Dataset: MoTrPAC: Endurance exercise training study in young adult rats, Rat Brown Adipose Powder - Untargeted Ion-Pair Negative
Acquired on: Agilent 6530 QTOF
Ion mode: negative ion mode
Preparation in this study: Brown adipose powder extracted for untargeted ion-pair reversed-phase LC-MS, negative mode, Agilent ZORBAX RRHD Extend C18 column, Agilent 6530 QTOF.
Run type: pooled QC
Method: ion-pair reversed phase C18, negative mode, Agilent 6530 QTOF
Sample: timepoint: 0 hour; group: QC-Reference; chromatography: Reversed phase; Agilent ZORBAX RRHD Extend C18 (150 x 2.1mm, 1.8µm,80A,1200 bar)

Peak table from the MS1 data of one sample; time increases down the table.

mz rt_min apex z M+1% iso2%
480.883 5.14 2.1e3 - - -
202.987 5.17 1.9e3 - - -
340.995 5.19 4.2e3 - - -
353.963 5.19 2.8e3 - - -
531.980 5.19 2.4e3 - - -
447.062 5.22 6.0e3 1 47 -
525.004 5.22 4.1e3 - - -
545.028 5.22 2.6e3 - - -
526.008 5.22 2.5e3 - - -
573.969 5.22 2.4e3 - - -
499.976 5.22 2.2e3 - - -
469.042 5.22 2.0e3 - - -
527.005 5.22 1.9e3 - - -
464.030 5.22 1.9e3 - - -
463.021 5.24 3.8e3 - - -
533.952 5.24 2.0e3 - - -
365.919 5.26 7.6e3 - - -
427.082 5.26 5.9e3 1 39 -
489.909 5.26 2.2e3 - - -
274.105 5.27 4.9e3 - - -
505.000 5.27 2.6e3 - - -
546.988 5.27 2.4e3 - - -
525.901 5.27 2.2e3 - - -
480.985 5.29 5.0e3 1 31 44
531.919 5.31 2.8e3 - - -
207.967 5.31 2.7e3 - - -
573.965 5.32 2.2e3 - - -
447.922 5.34 4.7e3 - - -
195.051 5.34 2.8e3 - - -
467.034 5.34 2.7e3 - - -
507.926 5.34 2.1e3 - - -
449.918 5.36 2.8e3 - - -
349.938 5.36 2.7e3 - - -
543.022 5.36 2.2e3 - - -
591.938 5.36 2.1e3 - - -
498.984 5.37 4.5e3 - - -
367.915 5.37 4.3e3 - - -
435.965 5.37 4.3e3 - - -
289.882 5.37 2.8e3 - - -
544.978 5.37 2.6e3 - - -
